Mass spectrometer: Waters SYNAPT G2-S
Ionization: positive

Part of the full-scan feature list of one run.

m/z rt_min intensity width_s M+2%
239.1485 7.66 2.5e2 32 -
100.0761 7.71 1.2e3 16 -
458.4707 7.71 9.9e2 40 -
276.0474 7.71 8.0e2 20 -
674.8675 7.71 7.5e2 28 -
222.1698 7.71 5.9e2 41 -
663.4435 7.71 4.8e2 48 -
477.2996 7.71 2.9e2 36 -
349.1826 7.71 2.4e2 33 -
217.1039 7.77 1.2e3 64 -
307.0434 7.77 6.9e2 41 -
179.0359 7.77 6.5e2 28 -
642.9183 7.77 5.8e2 48 -
120.9822 7.77 5.0e2 32 -
261.1315 7.77 4.2e2 76 -
369.3819 7.77 3.7e2 28 -
483.2168 7.77 3.5e2 36 -
368.4237 7.77 3.4e2 56 -
214.2529 7.77 3.3e2 31 -
181.0338 7.77 3.0e2 23 -
273.1676 7.85 8.8e2 60 -
182.1898 7.85 5.0e2 64 -
781.1463 7.85 4.3e2 31 -
527.8693 7.85 3.8e2 23 -
432.2785 7.85 3.6e2 48 -
103.9564 7.85 2.0e2 28 -
283.1219 7.91 1.1e3 23 -
132.1023 7.91 9.4e2 23 -
124.0872 7.91 8.1e2 40 -
256.9646 7.91 4.7e2 33 -
479.9509 7.91 4.7e2 48 -
799.8770 7.91 4.5e2 20 -
195.1858 7.91 3.4e2 64 -
231.2514 7.91 3.4e2 36 -
801.8719 7.91 3.2e2 33 -
489.9118 7.99 1.1e3 36 -
203.9313 7.99 1.0e3 56 -
658.8951 7.99 9.5e2 40 -
294.9988 7.99 6.3e2 43 -
126.0378 7.99 5.8e2 16 -
